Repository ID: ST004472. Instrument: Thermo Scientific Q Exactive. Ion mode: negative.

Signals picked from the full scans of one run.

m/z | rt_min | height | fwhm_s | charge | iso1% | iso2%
414.232 | 2.98 | 1.4e5 | 4 | - | - | -
110.938 | 2.98 | 1.9e5 | 9 | - | - | -
299.026 | 2.99 | 2.2e5 | 6 | - | - | -
150.056 | 2.99 | 1.1e5 | 4 | - | - | -
408.185 | 2.99 | 4.9e5 | 5 | 1 | 25 | -
160.043 | 2.99 | 4.0e5 | 5 | - | - | -
439.283 | 2.99 | 1.5e5 | 4 | - | - | -
503.132 | 2.99 | 1.2e5 | 3 | - | - | -
410.220 | 3.00 | 3.8e5 | 5 | - | - | -
345.087 | 3.00 | 3.5e5 | 7 | - | - | -
504.242 | 3.00 | 2.7e5 | 5 | 1 | 32 | -
353.013 | 3.00 | 2.3e5 | 5 | - | - | -
275.045 | 3.00 | 1.4e5 | 8 | - | - | -
412.216 | 3.00 | 8.4e5 | 5 | 1 | 25 | -
405.910 | 3.00 | 1.6e5 | 2 | - | - | -
228.044 | 3.00 | 1.4e5 | 6 | - | - | -
200.050 | 3.00 | 1.4e5 | 7 | - | - | -
511.703 | 3.00 | 1.3e5 | 3 | - | - | -
393.277 | 3.01 | 9.2e5 | 3 | 1 | 25 | 30
242.176 | 3.01 | 6.9e5 | 3 | 1 | 12 | -
367.212 | 3.01 | 2.6e5 | 8 | - | - | -
400.180 | 3.01 | 2.0e5 | 4 | - | - | -
474.147 | 3.01 | 1.7e5 | 4 | - | - | -
297.170 | 3.01 | 1.7e5 | 16 | - | - | -
311.180 | 3.01 | 1.7e5 | 4 | - | - | -
451.213 | 3.01 | 1.4e5 | 3 | - | - | -
229.144 | 3.01 | 1.4e5 | 9 | - | - | -
506.258 | 3.01 | 1.3e5 | 3 | - | - | -
345.164 | 3.01 | 1.3e5 | 7 | - | - | -
342.134 | 3.01 | 1.2e5 | 2 | - | - | -
305.176 | 3.01 | 1.1e5 | 5 | - | - | -
285.207 | 3.01 | 7.3e5 | 4 | 1 | 23 | -
580.361 | 3.01 | 6.9e5 | 4 | 1 | 32 | -
449.173 | 3.01 | 6.3e5 | 4 | 1 | 28 | 34
427.169 | 3.01 | 4.1e5 | 4 | 1 | 33 | 33
384.185 | 3.01 | 3.2e5 | 4 | - | - | -
525.664 | 3.01 | 3.0e5 | 5 | - | - | -
323.180 | 3.01 | 2.2e5 | 4 | - | - | -
373.034 | 3.01 | 1.8e5 | 6 | - | - | -
428.210 | 3.01 | 1.7e5 | 4 | - | - | -
440.162 | 3.01 | 1.7e5 | 4 | - | - | -
245.139 | 3.01 | 1.7e5 | 5 | - | - | -
354.134 | 3.01 | 1.6e5 | 3 | - | - | -
482.258 | 3.01 | 1.6e5 | 3 | - | - | -
329.233 | 3.01 | 1.5e5 | 3 | - | - | -
301.121 | 3.01 | 1.5e5 | 4 | - | - | -
303.137 | 3.01 | 1.5e5 | 6 | - | - | -
271.191 | 3.01 | 1.2e5 | 4 | - | - | -
314.143 | 3.01 | 1.2e5 | 5 | - | - | -
174.056 | 3.02 | 9.1e5 | 4 | 1 | 13 | -
628.361 | 3.02 | 3.4e5 | 4 | 1 | 35 | -
331.142 | 3.02 | 3.1e5 | 3 | 2 | 54 | -
245.093 | 3.02 | 2.8e5 | 5 | - | - | -
468.217 | 3.02 | 2.6e5 | 4 | - | - | -
285.126 | 3.02 | 2.2e5 | 6 | - | - | -
571.288 | 3.02 | 2.2e5 | 5 | - | - | -
403.189 | 3.02 | 1.9e5 | 5 | - | - | -
503.258 | 3.02 | 1.6e5 | 3 | - | - | -
596.252 | 3.02 | 1.4e5 | 4 | - | - | -
631.312 | 3.02 | 1.4e5 | 3 | - | - | -
302.143 | 3.02 | 1.4e5 | 4 | - | - | -
321.147 | 3.02 | 1.3e5 | 3 | - | - | -
496.268 | 3.02 | 1.3e5 | 6 | - | - | -
315.181 | 3.02 | 1.3e5 | 4 | - | - | -
241.030 | 3.02 | 1.2e5 | 6 | - | - | -
528.308 | 3.02 | 9.3e5 | 4 | 1 | 28 | -
172.040 | 3.02 | 9.0e5 | 5 | - | - | -
599.319 | 3.02 | 8.7e5 | 4 | 1 | 36 | 11
595.288 | 3.02 | 7.7e5 | 4 | 1 | 34 | -
604.317 | 3.02 | 7.2e5 | 4 | 1 | 44 | 46
620.336 | 3.02 | 7.1e5 | 4 | 1 | 40 | -
422.162 | 3.02 | 6.9e5 | 4 | 1 | 25 | -
634.317 | 3.02 | 6.3e5 | 5 | 1 | 38 | -
257.176 | 3.02 | 6.3e5 | 3 | - | - | -
576.286 | 3.02 | 5.0e5 | 5 | 1 | 38 | -
608.300 | 3.02 | 4.8e5 | 5 | 1 | 32 | -
526.293 | 3.02 | 4.7e5 | 4 | 1 | 29 | 52
489.238 | 3.02 | 4.6e5 | 4 | 1 | 21 | -
427.261 | 3.02 | 4.5e5 | 3 | 1 | 34 | 27
231.077 | 3.02 | 4.2e5 | 5 | - | - | -
525.215 | 3.02 | 4.1e5 | 3 | 1 | 37 | 38
391.285 | 3.02 | 4.1e5 | 4 | - | - | -
478.294 | 3.02 | 3.8e5 | 4 | - | - | -
606.284 | 3.02 | 3.8e5 | 5 | 1 | 30 | -
457.235 | 3.02 | 3.4e5 | 4 | - | - | -
433.235 | 3.02 | 3.3e5 | 4 | 1 | 32 | -
158.082 | 3.02 | 3.2e5 | 6 | - | - | -
636.332 | 3.02 | 2.7e5 | 4 | 1 | 40 | -
645.303 | 3.02 | 2.7e5 | 4 | - | - | -
426.196 | 3.02 | 2.6e5 | 3 | - | - | -
610.316 | 3.02 | 2.5e5 | 4 | - | - | -
369.229 | 3.02 | 2.2e5 | 4 | - | - | -
597.305 | 3.02 | 2.2e5 | 4 | - | - | -
522.252 | 3.02 | 2.1e5 | 2 | - | - | -
610.268 | 3.02 | 2.0e5 | 4 | - | - | -
299.186 | 3.02 | 1.9e5 | 8 | - | - | -
552.308 | 3.02 | 1.9e5 | 4 | - | - | -
353.233 | 3.02 | 1.7e5 | 11 | - | - | -
157.087 | 3.02 | 1.7e5 | 13 | - | - | -
514.672 | 3.02 | 1.7e5 | 4 | - | - | -
